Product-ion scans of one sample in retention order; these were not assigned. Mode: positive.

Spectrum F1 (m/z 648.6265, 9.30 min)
(264.267 100%)
(184.072 36%)
(252.269 20%)
(265.270 20%)
(282.281 17%)
(185.078 13%)
(630.616 12%)
(283.278 8%)
(631.633 6%)
(253.269 5%)
(321.207 4%)
(613.603 4%)
(209.074 4%)
(280.250 4%)
(169.120 4%)
(98.101 4%)
(461.364 4%)
(184.134 3%)
(335.145 3%)
(177.111 3%)
(247.132 3%)
(275.162 3%)
(184.105 3%)
(439.294 3%)
(239.134 3%)
(307.305 3%)

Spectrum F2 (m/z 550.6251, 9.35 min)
(550.628 100%)
(376.394 50%)
(394.403 23%)
(377.399 18%)
(548.399 8%)
(395.402 8%)
(121.110 7%)
(176.080 5%)
(210.222 5%)
(165.086 5%)
(336.366 5%)
(474.363 5%)
(123.120 4%)
(548.364 4%)
(109.106 4%)
(424.974 4%)
(95.088 4%)
(299.375 4%)
(236.129 4%)
(378.382 4%)
(163.153 4%)
(298.347 4%)
(177.101 4%)
(266.135 3%)
(236.007 3%)
(121.064 3%)
(411.289 3%)
(339.941 3%)
(179.064 3%)

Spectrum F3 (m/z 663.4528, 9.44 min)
(495.267 100%)
(184.072 47%)
(551.331 45%)
(607.391 44%)
(496.271 29%)
(439.205 21%)
(552.327 19%)
(608.395 19%)
(663.450 16%)
(383.139 13%)
(553.337 12%)
(609.398 12%)
(440.203 11%)
(139.109 9%)
(535.546 8%)
(299.260 8%)
(283.114 7%)
(138.058 6%)
(239.242 6%)
(147.119 6%)
(289.159 6%)
(109.097 6%)
(524.477 5%)
(507.325 5%)
(161.133 5%)
(314.265 5%)
(185.039 5%)
(661.485 5%)
(356.229 5%)
(327.074 5%)
(205.079 4%)
(461.361 4%)
(357.178 4%)
(447.335 4%)
(380.180 4%)
(624.020 4%)

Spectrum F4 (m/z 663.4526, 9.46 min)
(184.073 100%)
(495.264 29%)
(551.324 19%)
(607.386 9%)
(185.074 6%)
(496.266 4%)
(125.001 4%)
(439.210 3%)

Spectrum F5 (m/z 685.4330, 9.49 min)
(685.436 100%)
(496.269 11%)
(350.249 9%)
(184.071 8%)
(265.252 6%)
(497.264 6%)
(610.417 6%)
(131.072 5%)
(500.451 5%)
(501.454 5%)
(215.965 5%)
(238.191 5%)
(625.449 4%)
(263.256 4%)
(354.170 4%)
(195.100 4%)
(339.296 4%)
(403.358 4%)
(254.967 4%)
(356.074 4%)
(295.149 4%)
(498.303 4%)
(181.085 4%)
(191.143 3%)
(268.122 3%)
(393.182 3%)
(412.282 3%)
(364.285 3%)
(473.219 3%)
(186.083 3%)
(594.372 3%)

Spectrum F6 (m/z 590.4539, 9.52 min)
(590.448 100%)
(184.071 62%)
(125.002 54%)
(240.101 43%)
(181.023 16%)
(309.336 10%)
(86.099 10%)
(104.107 9%)
(111.047 8%)
(309.204 7%)
(137.094 7%)
(489.343 7%)
(372.172 7%)
(166.064 7%)
(588.546 7%)
(310.299 6%)
(123.078 6%)
(310.330 6%)
(337.101 6%)
(417.332 6%)
(285.014 6%)
(435.398 6%)
(357.065 6%)
(502.417 6%)
(114.054 5%)
(139.107 5%)

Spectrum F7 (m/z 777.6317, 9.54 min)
(184.073 100%)
(774.624 29%)
(775.628 17%)
(773.624 17%)
(389.304 13%)
(185.077 12%)
(361.271 7%)
(392.290 6%)
(385.275 6%)
(186.079 3%)
(390.305 3%)

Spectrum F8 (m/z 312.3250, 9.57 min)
(312.322 100%)
(130.119 11%)
(143.095 8%)
(172.176 8%)
(151.075 7%)
(242.170 7%)
(114.057 6%)
(109.066 6%)
(102.092 5%)
(219.097 5%)
(254.131 5%)
(116.111 5%)
(97.103 5%)
(135.080 5%)
(171.977 5%)
(213.119 5%)
(186.181 5%)
(228.227 5%)
(107.090 4%)
(268.259 4%)
(218.866 4%)

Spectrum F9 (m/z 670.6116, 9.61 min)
(670.606 100%)
(95.040 10%)
(184.076 10%)
(634.007 10%)
(287.244 9%)
(265.267 9%)
(266.276 8%)
(146.109 8%)
(301.135 8%)
(150.057 7%)
(232.196 7%)
(121.060 7%)
(169.091 7%)
(415.216 7%)
(588.500 6%)
(413.327 6%)
(576.503 6%)
(282.276 6%)
(257.217 5%)

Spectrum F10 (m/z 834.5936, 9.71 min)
(492.475 100%)
(184.072 54%)
(264.269 45%)
(493.480 32%)
(236.236 27%)
(816.583 20%)
(474.466 18%)
(832.585 13%)
(817.589 12%)
(265.275 8%)
(475.466 6%)
(494.481 6%)
(237.240 5%)
(773.507 4%)
(282.280 4%)
(649.514 4%)
(775.514 4%)
(146.981 4%)
(818.585 4%)
(252.270 4%)
(651.529 4%)
(254.247 4%)
(462.476 4%)
(654.520 3%)

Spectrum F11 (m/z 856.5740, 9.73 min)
(184.074 100%)
(856.576 91%)
(185.076 14%)
(854.700 12%)
(185.116 4%)

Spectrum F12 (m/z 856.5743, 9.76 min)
(184.073 100%)
(856.571 69%)
(185.077 7%)
(854.706 6%)
(853.690 4%)
(852.671 3%)

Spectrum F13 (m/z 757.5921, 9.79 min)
(184.072 100%)
(613.547 4%)
(363.287 3%)

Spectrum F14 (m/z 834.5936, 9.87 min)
(184.073 100%)
(832.582 25%)
(492.477 18%)
(834.600 12%)
(236.238 11%)
(649.514 11%)
(146.982 10%)
(832.654 10%)
(773.501 9%)
(493.475 9%)
(185.075 7%)
(774.503 7%)
(650.524 6%)
(775.524 6%)
(361.270 6%)
(776.599 5%)
(650.580 5%)
(651.520 5%)
(474.462 5%)
(207.997 5%)
(720.586 4%)
(550.316 4%)
(653.594 4%)
(264.267 4%)
(652.607 4%)
(777.567 4%)
(776.521 4%)
(652.535 3%)
(775.578 3%)
(691.621 3%)
(255.254 3%)
(340.296 3%)

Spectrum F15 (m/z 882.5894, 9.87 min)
(882.585 100%)
(184.074 92%)
(185.070 11%)
(878.693 8%)
(536.509 7%)
(186.082 7%)
(879.688 7%)
(627.534 6%)
(604.540 6%)
(880.712 6%)
(846.602 5%)
(326.013 5%)
(603.534 4%)
(703.496 4%)
(824.513 4%)
(528.221 4%)
(374.251 4%)
(420.234 4%)
(192.092 4%)
(283.013 4%)
(601.505 4%)
(357.070 4%)
(586.209 4%)
(285.002 4%)
(559.418 4%)
(488.470 4%)
(661.253 4%)
(817.562 4%)
(393.213 4%)
(602.541 4%)
(822.657 3%)
(215.176 3%)
(747.580 3%)
(306.005 3%)
(576.447 3%)
(293.079 3%)

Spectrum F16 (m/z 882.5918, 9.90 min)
(184.074 100%)
(882.587 69%)
(879.690 20%)
(185.077 13%)
(878.702 11%)
(601.521 8%)
(184.106 7%)
(283.011 6%)
(425.266 6%)
(625.518 6%)
(321.956 6%)
(603.533 6%)
(186.073 5%)
(405.194 5%)
(822.623 5%)
(265.258 5%)
(135.112 5%)
(880.684 5%)
(205.206 5%)
(627.519 4%)
(147.123 4%)
(124.996 4%)
(758.584 4%)
(107.080 4%)
(362.271 4%)
(522.342 4%)
(407.241 4%)
(825.812 4%)
(341.298 4%)
(409.264 4%)
(185.116 3%)
(820.629 3%)
(247.243 3%)
(382.182 3%)
(577.323 3%)

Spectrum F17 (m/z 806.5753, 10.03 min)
(184.072 100%)
(806.565 15%)
(146.983 10%)
(625.519 9%)
(747.502 9%)
(623.497 8%)
(264.266 7%)
(749.507 7%)
(389.302 5%)
(185.078 3%)
(748.493 3%)
(361.272 3%)
(362.274 3%)

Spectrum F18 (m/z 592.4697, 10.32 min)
(104.106 100%)
(184.072 89%)
(592.463 68%)
(590.412 19%)
(590.461 13%)
(125.003 12%)
(480.268 12%)
(589.550 11%)
(197.090 10%)
(280.118 9%)
(325.128 8%)
(86.092 8%)
(418.375 8%)
(445.385 8%)
(589.399 8%)
(305.183 8%)
(155.062 7%)
(305.143 7%)
(530.369 7%)
(169.084 7%)
(321.136 7%)
(271.117 7%)
(382.234 7%)
(158.991 7%)
(171.095 7%)
(189.123 7%)
(231.140 7%)
(589.319 7%)
(99.046 7%)
(115.072 7%)
(124.120 7%)
(185.076 7%)
(260.235 6%)
(310.326 6%)
(273.110 6%)
(347.288 6%)

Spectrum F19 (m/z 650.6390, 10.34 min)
(264.267 100%)
(265.269 23%)
(282.278 21%)
(252.266 13%)
(284.296 11%)
(632.627 11%)
(283.277 5%)
(266.281 4%)
(612.605 4%)
(648.519 4%)
(253.269 4%)

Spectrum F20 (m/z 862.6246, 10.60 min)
(520.507 100%)
(184.072 76%)
(264.266 53%)
(559.514 16%)
(521.510 15%)
(859.588 14%)
(252.270 14%)
(141.162 14%)
(794.591 12%)
(503.501 12%)
(860.591 12%)
(860.312 12%)
(803.531 12%)
(676.573 11%)
(844.625 11%)
(682.562 10%)
(295.070 9%)
(795.606 9%)
(419.202 9%)
(538.514 9%)
(676.525 9%)
(257.270 9%)
(603.449 9%)
(145.101 8%)
(186.084 8%)
(502.501 8%)
(310.310 8%)
(504.530 8%)
(259.054 8%)
(491.499 8%)
(858.608 8%)
(323.147 7%)
(165.165 7%)
(559.469 7%)
(290.256 7%)
(291.156 7%)

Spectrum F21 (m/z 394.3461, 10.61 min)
(394.349 100%)
(134.095 48%)
(207.098 19%)
(323.254 10%)
(181.085 8%)
(335.137 8%)
(300.163 7%)
(122.032 7%)
(237.106 7%)
(252.952 7%)
(221.153 7%)
(375.164 7%)
(259.174 6%)
(95.087 6%)
(206.190 6%)
(292.158 6%)
(333.212 6%)
(165.053 6%)
(135.100 5%)
(312.132 5%)

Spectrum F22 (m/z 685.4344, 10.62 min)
(685.431 100%)
(250.253 35%)
(184.071 15%)
(264.267 10%)
(531.463 10%)
(683.537 10%)
(248.082 8%)
(339.283 8%)
(123.113 8%)
(340.179 8%)
(386.227 7%)
(496.281 7%)
(165.048 7%)
(323.152 7%)
(401.208 7%)
(349.195 7%)
(305.132 6%)
(340.140 6%)
(238.157 6%)
(427.205 6%)
(309.165 6%)
(239.089 6%)
(294.114 6%)
(310.148 6%)
(543.302 6%)
(195.099 6%)
(682.598 6%)
(626.418 6%)
(668.572 6%)
(477.503 5%)
(683.594 5%)
(238.247 5%)
(339.149 5%)
(293.166 5%)
(508.484 5%)

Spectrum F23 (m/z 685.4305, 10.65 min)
(685.434 100%)
(250.252 48%)
(506.493 17%)
(488.480 17%)
(552.341 13%)
(268.265 12%)
(668.537 10%)
(117.080 10%)
(264.268 9%)
(496.269 9%)
(195.103 9%)
(187.153 9%)
(327.336 9%)
(293.171 8%)
(209.120 8%)
(208.207 7%)
(379.165 7%)
(523.287 7%)
(167.082 7%)
(251.259 7%)
(132.115 7%)
(197.078 7%)
(256.267 7%)
(323.151 7%)
(609.392 7%)
(279.133 7%)
(422.468 6%)
(179.099 6%)
(325.162 6%)
(184.071 6%)
(393.217 6%)
(594.333 6%)
(343.182 6%)
(97.065 6%)
(323.176 6%)
(265.211 6%)

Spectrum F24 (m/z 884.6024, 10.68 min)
(884.600 100%)
(184.074 19%)
(283.018 11%)
(538.528 7%)
(720.573 6%)
(556.528 6%)
(185.073 5%)
(305.134 5%)
(882.623 5%)
(329.021 4%)
(133.101 4%)
(146.986 4%)
(537.535 4%)
(279.114 4%)
(512.242 4%)
(365.114 4%)
(531.246 4%)
(880.694 4%)
(259.206 3%)
(341.023 3%)
(247.246 3%)
(882.694 3%)
(538.728 3%)
(97.102 3%)
(479.258 3%)
(800.612 3%)
(882.558 3%)
(321.137 3%)
(597.469 3%)
(483.237 3%)
(882.749 3%)
(379.020 3%)
(568.195 3%)
(827.539 3%)

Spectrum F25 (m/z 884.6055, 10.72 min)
(884.606 100%)
(184.074 6%)
(538.510 2%)
(267.122 2%)
(882.729 2%)
(816.598 1%)
(379.042 1%)
(264.267 1%)
(274.279 1%)
(217.097 1%)
(880.706 1%)
(363.255 1%)
(151.110 1%)
(825.637 1%)
(720.592 1%)
(183.136 1%)
(816.748 1%)
(285.183 1%)
(317.272 1%)
(816.557 1%)
(818.597 1%)
(341.313 1%)
(786.593 1%)
(211.055 1%)
(158.078 1%)
(825.719 1%)
(356.211 1%)
(852.683 1%)
(159.120 1%)
(324.050 1%)
(769.598 1%)
(370.087 1%)
(431.259 1%)
(180.152 1%)
(251.122 1%)
(285.992 1%)

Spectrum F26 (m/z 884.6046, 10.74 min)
(884.605 100%)
(184.072 8%)
(862.613 1%)
(882.743 1%)
(211.096 1%)
(569.672 1%)
(825.645 1%)
(205.092 1%)
(878.066 1%)
(789.593 1%)
(881.686 1%)
(161.095 1%)
(660.435 1%)
(389.298 1%)
(392.177 1%)
(824.632 1%)
(451.350 1%)
(469.237 1%)
(693.521 1%)
(266.268 1%)
(313.277 1%)
(629.542 1%)
(137.055 1%)
(309.168 1%)
(742.560 1%)
(848.007 1%)
(176.151 1%)
(255.119 1%)
(319.299 1%)
(387.274 1%)
(881.601 1%)
(541.250 1%)
(627.554 1%)
(723.548 1%)
(501.259 1%)
(629.320 1%)

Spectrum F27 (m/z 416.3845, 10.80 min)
(416.390 100%)
(150.091 26%)
(112.127 7%)
(325.163 7%)
(151.101 7%)
(223.101 7%)
(152.150 6%)
(331.145 6%)
(79.054 6%)
(101.056 5%)
(144.085 4%)
(179.111 4%)
(190.998 4%)
(207.138 4%)

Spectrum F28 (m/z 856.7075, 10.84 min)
(184.073 100%)
(520.508 17%)
(186.076 11%)
(264.269 11%)
(854.700 11%)
(185.076 9%)
(856.710 9%)
(502.494 5%)
(844.621 5%)
(853.715 4%)
(101.063 3%)
(86.095 3%)

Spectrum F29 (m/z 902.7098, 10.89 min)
(184.073 100%)
(900.568 21%)
(902.703 7%)
(243.082 7%)
(900.669 7%)
(195.101 7%)
(185.072 6%)
(291.115 6%)
(485.186 6%)
(185.100 6%)
(550.412 6%)
(773.368 5%)
(518.314 5%)
(520.492 5%)
(574.403 5%)
(756.391 5%)
(252.277 5%)
(512.215 4%)
(695.645 4%)
(899.793 4%)
(409.215 4%)
(264.265 4%)
(427.194 4%)
(841.597 4%)
(309.129 4%)
(579.398 4%)

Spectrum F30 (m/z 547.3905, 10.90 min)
(547.384 100%)
(354.319 82%)
(319.120 59%)
(329.981 56%)
(337.295 56%)
(206.091 48%)
(143.120 44%)
(245.163 43%)
(133.104 41%)
(191.145 41%)
(355.325 40%)
(530.351 37%)
(248.138 37%)
(419.233 36%)
(502.393 36%)
(447.369 32%)
(265.321 32%)
(296.321 30%)
(450.285 30%)

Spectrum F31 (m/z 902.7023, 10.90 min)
(184.072 100%)
(185.073 9%)
(900.670 9%)
(503.516 8%)
(839.586 7%)
(900.584 6%)
(522.512 6%)
(198.104 6%)
(762.593 6%)
(400.139 5%)
(769.548 5%)
(841.608 5%)
(556.465 5%)
(871.857 5%)
(792.704 4%)
(840.914 4%)
(297.126 4%)
(184.020 4%)
(411.203 4%)
(338.294 4%)
(900.750 4%)
(624.410 4%)
(742.581 4%)
(239.146 4%)
(715.590 4%)
(397.211 4%)

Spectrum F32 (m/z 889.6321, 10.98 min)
(885.607 100%)
(886.609 68%)
(887.620 26%)
(546.522 9%)
(184.072 7%)
(520.502 7%)
(264.265 6%)
(299.102 5%)
(269.142 4%)
(844.601 4%)
(339.029 4%)
(885.785 3%)
(282.287 3%)
(871.651 3%)
(885.715 3%)

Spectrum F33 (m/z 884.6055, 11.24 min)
(884.607 100%)
(184.073 3%)
(185.077 2%)
(166.009 1%)
(559.304 1%)
(187.108 1%)
(206.133 1%)
(295.192 1%)
(443.154 1%)
(477.376 1%)
(627.557 1%)
(738.537 1%)
(357.150 1%)
(564.535 1%)
(247.240 1%)
(488.259 1%)
(595.304 1%)
(423.244 1%)
(197.072 1%)
(285.128 1%)
(323.145 1%)
(506.370 1%)
(602.423 1%)
(302.313 1%)
(168.113 1%)
(283.286 1%)
(365.102 1%)
(881.643 1%)
(267.266 1%)
(528.514 1%)
(339.282 1%)
(399.055 1%)
(415.353 1%)
(465.213 1%)
(233.097 1%)
(565.406 1%)

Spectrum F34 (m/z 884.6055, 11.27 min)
(884.604 100%)
(184.075 2%)
(163.071 2%)
(203.103 2%)
(193.123 2%)
(264.272 1%)
(453.210 1%)
(882.728 1%)
(289.237 1%)
(501.413 1%)
(177.092 1%)
(137.055 1%)
(381.324 1%)
(513.296 1%)
(223.124 1%)
(141.118 1%)
(447.310 1%)
(575.392 1%)
(139.073 1%)
(502.373 1%)
(555.478 1%)
(606.530 1%)
(335.218 1%)
(225.068 1%)
(293.167 1%)
(611.593 1%)
(705.546 1%)
(818.709 1%)
(819.602 1%)
(722.545 1%)
(337.160 1%)
(649.492 1%)
(679.566 1%)
(881.692 1%)
(407.203 1%)
(814.592 1%)

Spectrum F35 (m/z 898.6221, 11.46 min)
(898.625 100%)
(184.073 24%)
(839.594 16%)
(896.654 11%)
(896.614 8%)
(86.097 8%)
(305.983 8%)
(495.246 8%)
(609.412 7%)
(401.296 7%)
(509.340 7%)
(840.572 7%)
(895.524 7%)
(837.561 6%)
(385.188 6%)
(256.120 6%)
(531.274 6%)
(206.046 5%)
(181.091 5%)
(710.509 5%)
(838.578 5%)
(759.498 5%)
(896.419 5%)
(832.587 5%)
(587.556 5%)
(764.551 5%)
(161.134 5%)
(553.274 5%)
(533.230 5%)
(237.110 5%)
(715.593 4%)
(225.106 4%)
(258.985 4%)
(401.030 4%)
(724.560 4%)
(495.296 4%)

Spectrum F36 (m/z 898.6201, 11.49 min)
(898.622 100%)
(184.072 16%)
(840.590 11%)
(896.701 9%)
(895.726 6%)
(273.230 5%)
(697.511 5%)
(896.647 5%)
(184.150 5%)
(137.056 5%)
(367.213 5%)
(181.115 4%)
(696.612 4%)
(251.094 4%)
(407.199 4%)
(650.514 4%)
(839.599 4%)
(337.203 4%)
(841.567 4%)
(249.215 4%)
(715.607 4%)
(221.111 4%)
(481.351 4%)
(525.268 4%)
(331.112 4%)
(649.496 4%)
(113.060 4%)
(837.562 4%)
(412.231 4%)
(561.308 4%)
(833.568 4%)
(153.049 4%)
(253.136 4%)
(498.227 4%)
(694.631 4%)
(351.173 4%)

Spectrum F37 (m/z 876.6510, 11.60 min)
(184.073 100%)
(264.265 34%)
(534.520 26%)
(535.521 10%)
(516.509 10%)
(185.073 9%)
(874.664 9%)
(810.589 8%)
(873.635 6%)
(858.626 5%)
(814.576 4%)
(282.281 4%)

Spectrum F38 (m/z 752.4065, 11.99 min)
(709.379 100%)
(711.378 59%)
(710.383 47%)
(712.384 23%)
(184.072 12%)
(361.273 10%)
(389.306 8%)
(363.285 6%)
(713.381 5%)
(390.309 3%)

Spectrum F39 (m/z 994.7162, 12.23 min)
(994.717 100%)
(795.611 7%)
(768.608 5%)
(742.577 5%)
(579.382 4%)
(159.037 4%)
(990.685 4%)
(810.590 4%)
(932.440 4%)
(457.273 4%)
(809.654 3%)
(100.085 3%)
(483.271 3%)
(352.126 3%)
(330.159 3%)
(797.600 3%)
(735.507 3%)
(573.433 3%)
(785.570 3%)
(564.278 3%)
(523.330 3%)
(353.110 3%)
(811.599 3%)
(846.657 3%)
(498.240 3%)
(646.475 3%)
(732.495 2%)
(184.074 2%)
(809.590 2%)
(757.513 2%)
(770.594 2%)

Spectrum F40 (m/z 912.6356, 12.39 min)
(912.638 100%)
(283.024 10%)
(423.235 8%)
(743.571 8%)
(843.599 7%)
(197.082 6%)
(697.518 6%)
(305.977 6%)
(184.074 6%)
(909.585 6%)
(237.109 5%)
(381.138 5%)
(467.235 5%)
(710.277 5%)
(184.102 5%)
(848.666 5%)
(281.107 5%)
(842.619 5%)
(516.404 5%)
(253.139 5%)
(351.246 4%)
(478.228 4%)
(539.206 4%)
(574.555 4%)
(235.123 4%)
(486.232 4%)
(684.502 4%)
(683.479 4%)
(391.286 4%)
(769.602 4%)
(446.154 4%)
(477.221 4%)
(207.104 4%)
(731.512 4%)
(742.581 4%)
(549.315 4%)

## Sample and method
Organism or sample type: Homo sapiens
Instrument: maXis
Study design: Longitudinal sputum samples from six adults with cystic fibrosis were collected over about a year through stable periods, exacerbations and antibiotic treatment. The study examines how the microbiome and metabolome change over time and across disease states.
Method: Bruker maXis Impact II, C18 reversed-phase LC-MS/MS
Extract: ethyl acetate and methanol
Clinical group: cystic fibrosis
Material: sputum
Study: Longitudinal CF Sputum Samples
